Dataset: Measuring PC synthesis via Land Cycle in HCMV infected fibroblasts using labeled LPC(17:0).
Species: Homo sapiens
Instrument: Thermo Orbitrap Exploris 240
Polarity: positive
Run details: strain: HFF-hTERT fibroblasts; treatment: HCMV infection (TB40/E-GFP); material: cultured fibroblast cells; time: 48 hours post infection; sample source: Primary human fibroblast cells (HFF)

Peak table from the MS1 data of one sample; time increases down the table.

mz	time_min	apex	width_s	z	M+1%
896.6341	8.64	6.5e4	11	-	-
730.6128	8.65	7.1e5	4	1	61
520.5087	8.65	6.8e5	4	1	35
656.5951	8.65	6.3e5	4	1	54
680.7023	8.65	4.3e5	4	1	48
603.5346	8.65	3.6e5	7	1	44
860.6936	8.65	3.5e5	4	1	56
735.7335	8.65	2.9e5	4	1	58
838.7115	8.65	2.7e5	4	1	68
930.6540	8.65	2.2e5	5	1	59
780.5872	8.65	2.0e5	8	-	-
652.6712	8.65	1.6e5	4	-	-
952.6362	8.65	1.2e5	5	-	-
713.5864	8.65	1.2e5	3	1	48
845.6710	8.65	7.6e4	12	-	-
310.3104	8.65	6.8e4	4	-	-
908.6726	8.65	6.4e4	3	-	-
942.6533	8.65	5.7e4	8	-	-
662.5716	8.67	6.7e5	4	1	52
750.5427	8.67	5.1e5	6	1	48
746.6652	8.67	2.8e5	4	1	44
800.6522	8.67	2.6e5	27	-	-
615.5795	8.67	2.0e5	4	-	-
565.5189	8.67	1.6e5	4	-	-
684.6495	8.67	1.1e5	7	-	-
605.5115	8.67	9.1e4	7	-	-
441.2977	8.67	7.5e4	19	-	-
761.6243	8.67	5.7e4	7	-	-
736.5737	8.67	5.7e4	9	-	-
667.5269	8.68	4.1e5	5	1	49
790.6545	8.68	2.0e5	16	-	-
645.5450	8.68	1.1e5	5	-	-
627.5342	8.68	7.9e4	4	-	-
649.5166	8.68	5.9e4	3	-	-
288.9219	8.68	5.9e4	19	-	-
531.4624	8.68	5.6e4	8	-	-
654.6183	8.70	7.3e4	5	-	-
807.6062	8.70	7.2e4	7	-	-
672.6285	8.70	6.4e4	3	-	-
808.6655	8.71	2.2e5	6	1	46
924.7036	8.71	1.4e5	7	1	66
892.7587	8.71	7.5e4	6	-	-
772.2731	8.71	5.4e4	7	-	-
846.6806	8.72	1.2e5	7	1	49
946.6860	8.72	1.1e5	5	-	-
548.5039	8.72	8.8e4	3	-	-
874.7482	8.72	7.5e4	11	-	-
768.7068	8.72	7.1e4	3	-	-
824.6521	8.74	5.9e5	33	1	48
784.6209	8.74	2.9e5	9	1	53
806.6030	8.74	9.0e4	9	-	-
632.5973	8.74	6.8e4	3	-	-
706.6129	8.75	2.6e5	5	1	61
801.6562	8.75	1.4e5	26	-	-
688.5871	8.75	1.2e5	4	-	-
689.5876	8.75	1.1e5	3	-	-
730.6918	8.75	6.8e4	7	-	-
626.5717	8.75	5.7e4	4	-	-
844.6685	8.76	2.5e5	18	-	-
814.7107	8.76	2.2e5	4	-	-
836.6935	8.76	1.8e5	4	-	-
916.6778	8.76	1.2e5	22	1	71
776.5582	8.76	6.9e4	7	-	-
462.2659	8.76	5.3e4	4	-	-
642.6179	8.78	1.6e5	4	1	54
660.6283	8.78	1.5e5	4	-	-
791.6582	8.78	8.1e4	17	-	-
874.6677	8.78	5.7e4	6	-	-
802.6314	8.79	6.3e5	7	1	50
892.6777	8.79	3.8e5	16	1	63
850.6676	8.79	2.6e5	18	-	-
824.6135	8.79	2.1e5	6	1	59
918.6539	8.79	1.2e5	6	1	50
1443.4021	8.79	1.1e5	3	-	-
846.5946	8.79	9.2e4	6	-	-
335.2792	8.79	5.8e4	7	-	-
832.6198	8.79	5.6e4	6	-	-
721.5948	8.81	5.6e5	4	1	31
749.7292	8.81	2.6e5	4	1	66
681.6020	8.81	1.9e5	4	1	44
800.7330	8.81	1.5e5	4	-	-
601.4861	8.81	8.3e4	50	-	-
490.3892	8.81	5.7e4	53	-	-
950.7193	8.81	5.3e4	6	-	-
905.6679	8.82	4.7e5	12	-	-
716.6395	8.82	2.6e5	5	1	32
648.6096	8.82	2.5e5	3	-	-
709.7176	8.82	2.1e5	3	-	-
922.6583	8.82	2.0e5	14	1	50
895.6391	8.82	1.7e5	12	1	70
664.6237	8.82	1.6e5	4	-	-
586.5920	8.82	1.6e5	4	-	-
660.5690	8.82	1.4e5	3	-	-
973.6555	8.82	1.4e5	11	1	56
834.6361	8.82	1.1e5	7	1	66
875.6552	8.82	8.9e4	29	-	-
907.6748	8.82	8.4e4	12	-	-
838.1819	8.82	8.0e4	7	-	-
658.5887	8.82	5.9e4	8	-	-
848.6941	8.83	1.3e5	7	-	-
